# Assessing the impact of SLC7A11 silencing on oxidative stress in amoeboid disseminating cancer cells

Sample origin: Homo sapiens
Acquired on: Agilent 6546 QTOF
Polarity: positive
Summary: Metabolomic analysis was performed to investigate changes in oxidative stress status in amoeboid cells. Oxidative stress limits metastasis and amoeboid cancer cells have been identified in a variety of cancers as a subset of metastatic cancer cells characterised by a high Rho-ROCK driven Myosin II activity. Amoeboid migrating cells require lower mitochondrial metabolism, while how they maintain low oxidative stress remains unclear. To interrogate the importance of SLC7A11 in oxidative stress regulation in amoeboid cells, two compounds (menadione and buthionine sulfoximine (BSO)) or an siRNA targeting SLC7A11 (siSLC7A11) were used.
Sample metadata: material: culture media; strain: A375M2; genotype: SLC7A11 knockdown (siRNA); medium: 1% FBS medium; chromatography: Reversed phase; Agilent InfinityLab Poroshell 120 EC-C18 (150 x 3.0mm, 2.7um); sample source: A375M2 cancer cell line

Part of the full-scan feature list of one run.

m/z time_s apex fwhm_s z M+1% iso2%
269.043 260 6.9e4 7 1 11 -
251.032 260 4.4e4 8 1 11 -
426.080 261 3.5e5 7 1 18 4
297.038 261 3.3e5 8 1 14 2
555.121 261 8.2e4 7 1 25 8
152.031 261 7.4e4 7 1 6 -
174.013 262 2.1e5 8 1 9 -
167.996 262 1.1e5 12 1 7 -
140.001 262 1.1e5 11 1 6 -
121.991 262 8.6e4 10 1 5 -
319.019 263 9.6e4 8 1 13 3
448.061 263 8.0e4 8 1 23 5
411.030 263 8.0e4 7 1 17 4
325.036 263 7.6e4 7 1 15 -
470.043 263 5.4e4 6 1 19 -
476.060 263 4.4e4 7 1 19 -
155.081 264 4.6e5 9 1 9 12
201.086 264 4.4e4 7 1 13 -
126.054 265 2.3e5 10 1 7 -
113.070 265 5.6e4 11 1 7 12
281.988 265 4.0e4 7 1 13 -
245.049 266 6.8e4 8 1 10 -
130.097 272 4.3e4 28 - - -
195.112 273 2.5e5 31 1 15 -
241.117 274 6.5e4 34 - - -
322.147 274 5.7e4 16 - - -
300.165 275 1.9e6 34 1 15 2
569.181 298 7.2e4 5 1 20 6
128.985 300 7.8e4 20 1 5 -
185.091 301 1.7e5 21 1 12 2
100.990 301 3.9e4 20 - - -
110.975 304 4.9e4 13 1 4 -
150.055 310 4.1e4 17 1 13 -
272.159 317 2.1e5 14 1 16 3
209.127 317 1.5e5 14 1 15 2
133.031 320 5.2e4 9 1 8 6
204.062 323 6.8e4 46 - - -
147.043 328 2.4e5 41 - - -
109.064 328 6.5e4 41 - - -
119.055 328 3.9e4 45 - - -
107.048 329 1.1e5 42 - - -
136.081 329 1.0e5 9 - - -
124.047 329 9.8e4 41 - - -
121.064 330 1.4e5 42 - - -
182.080 331 4.8e5 32 1 11 -
123.043 332 1.2e6 42 - - -
165.054 332 5.2e5 38 - - -
123.053 332 2.3e5 25 1 9 -
146.026 332 1.4e5 19 1 6 1
105.044 332 9.9e4 38 - - -
136.075 333 1.9e6 41 1 9 -
206.051 333 2.0e5 19 1 8 7
274.038 333 1.5e5 18 1 10 -
118.064 333 8.9e4 40 - - -
119.048 334 6.5e5 38 1 9 -
252.056 334 3.9e5 18 1 9 5
100.021 334 1.1e5 22 1 6 -
103.053 334 7.6e4 41 1 13 11
230.048 334 6.7e4 19 1 8 7
118.016 334 4.4e4 21 1 6 -
166.057 335 5.9e4 39 - - -
165.024 335 5.4e4 20 - - -
465.966 335 4.2e4 22 1 11 -
137.059 336 6.4e4 39 - - -
395.989 343 5.0e4 46 - - -
390.880 354 4.4e4 60 - - -
214.917 355 1.3e5 89 - - -
118.920 355 5.3e4 49 - - -
196.906 357 8.8e4 60 - - -
155.080 366 1.1e5 12 1 8 11
215.015 370 1.7e5 9 1 8 2
406.943 370 8.7e4 12 1 12 5
423.005 370 4.4e4 9 1 14 5
176.970 372 4.2e4 42 - - -
158.960 377 5.1e4 49 - - -
171.112 386 4.2e4 35 1 14 -
343.959 388 6.6e4 12 1 8 4
174.012 389 4.5e4 10 1 8 -
473.000 389 4.2e4 9 1 17 6
140.001 389 3.8e4 9 - - -
130.049 390 2.9e5 13 1 7 1
297.037 390 4.2e4 8 1 15 -
152.031 391 6.6e4 10 1 7 -
220.934 391 6.1e4 42 - - -
198.952 392 6.6e4 62 - - -
132.101 393 2.7e5 22 1 8 1
316.086 402 7.2e4 17 1 14 -
294.104 403 1.9e6 13 1 14 2
181.096 403 1.0e5 22 1 12 -
346.011 403 7.4e4 16 - - -
310.077 403 4.6e4 15 - - -
209.091 404 6.5e5 19 1 11 2
255.096 404 4.0e5 21 1 14 2
272.122 404 3.0e5 18 1 13 3
126.054 404 1.5e5 26 - - -
156.064 404 8.4e4 23 1 11 -
301.141 404 4.6e4 10 1 14 -
565.219 404 4.1e4 6 1 32 -
152.070 405 1.0e6 5 1 9 -
134.059 405 4.3e5 5 1 10 1
170.080 405 2.3e5 5 1 11 -
124.075 405 1.7e5 5 1 8 -
226.117 405 1.5e5 21 1 15 2
559.138 405 6.2e4 4 1 22 -
106.064 405 4.8e4 5 - - -
581.119 405 4.6e4 4 - - -
601.152 407 2.9e5 4 1 21 12
679.187 407 5.0e4 4 1 25 10
1237.318 409 1.6e5 6 1 54 29
619.163 410 2.5e6 7 1 20 12
490.121 410 1.5e5 7 1 18 13
618.161 410 1.3e5 7 - - -
361.079 410 9.6e4 7 1 10 10
541.127 410 7.6e4 7 1 24 13
412.086 410 6.2e4 6 1 16 14
180.035 410 6.2e4 6 - - -
311.093 410 6.2e4 6 1 12 9
182.051 410 5.1e4 6 1 7 6
231.042 410 4.6e4 6 1 12 -
300.165 411 1.5e6 5 1 14 2
195.111 411 1.9e5 4 1 14 -
241.117 411 4.4e4 5 1 16 -
641.144 412 3.2e5 6 1 23 13
657.110 412 7.5e4 5 1 23 13
781.214 412 5.4e4 4 1 24 15
833.072 412 4.0e4 5 1 28 16
211.106 413 2.6e5 7 1 13 1
257.111 413 9.1e4 8 1 15 -
193.096 413 5.6e4 7 1 12 -
138.065 414 5.1e5 6 1 8 1
198.086 414 3.0e5 6 1 10 2
180.075 414 9.3e4 6 1 10 -
156.076 415 1.4e5 8 1 8 -
206.051 416 1.0e5 5 1 7 -
146.026 416 5.1e4 6 - - -
100.021 416 4.9e4 6 - - -
281.123 417 2.2e6 6 1 16 2
235.117 417 1.9e6 6 1 13 -
136.075 417 8.3e5 5 1 9 -
123.043 417 4.8e5 5 1 8 -
119.048 417 2.6e5 5 1 13 -
252.056 417 2.5e5 6 1 9 5
165.053 417 2.0e5 5 1 12 -
109.063 417 2.0e5 6 - - -
110.070 417 2.0e5 9 1 7 -
147.043 417 9.9e4 5 1 11 9
274.038 417 9.8e4 6 1 10 7
162.065 417 6.9e4 7 1 8 -
121.064 417 5.9e4 5 - - -
105.044 417 4.9e4 5 - - -
118.064 417 4.4e4 5 - - -
107.048 417 4.4e4 5 - - -
182.080 418 1.5e5 5 1 11 -
204.061 418 4.0e4 6 - - -
351.120 418 3.9e4 6 1 20 -
208.066 419 4.5e4 5 - - -
301.141 421 9.6e4 10 1 15 4
432.235 421 5.8e4 9 1 25 5
294.104 422 1.9e6 5 1 14 2
209.091 422 7.3e5 5 1 11 -
255.096 422 3.6e5 6 1 15 -
272.122 422 2.1e5 6 1 12 3
130.049 422 1.9e5 6 1 6 -
126.054 422 1.8e5 7 1 8 -
226.117 422 1.4e5 6 1 14 -
156.064 422 1.0e5 6 1 7 -
277.077 422 4.0e4 5 1 14 -
110.059 422 3.9e4 6 1 8 -
198.086 423 3.9e5 5 1 10 -
138.065 423 3.2e5 5 1 8 1
180.075 423 6.8e4 5 - - -
316.086 423 6.2e4 5 1 15 -
220.068 423 4.0e4 4 - - -
276.142 424 4.6e4 19 1 16 -
346.010 425 7.6e4 22 - - -
279.093 426 1.7e5 9 1 16 4
211.106 427 2.9e5 8 1 14 2
303.104 427 1.2e5 7 1 16 -
257.111 427 1.1e5 9 1 14 3
193.096 427 6.5e4 9 1 13 -
295.138 431 2.9e5 5 1 18 3
249.133 431 1.2e5 5 1 15 -
132.101 432 1.4e5 23 - - -
267.093 433 3.5e5 8 1 13 2
252.056 433 3.0e5 5 1 8 5
274.038 433 1.7e5 5 1 10 6
198.952 433 7.2e4 33 - - -
206.051 434 2.7e5 6 1 7 5
245.111 434 2.5e5 6 1 14 -
100.021 434 1.8e5 6 1 5 6
146.026 434 1.7e5 6 1 6 6
227.101 434 8.1e4 15 1 14 -
165.025 434 7.5e4 7 - - -
118.016 434 6.4e4 6 1 4 7
199.106 435 4.3e5 8 1 12 1
218.137 435 2.6e5 6 1 13 2
159.064 435 4.4e4 6 - - -
328.196 437 1.1e5 13 1 17 4
247.073 438 1.0e6 7 - - -
126.054 438 4.3e5 8 - - -
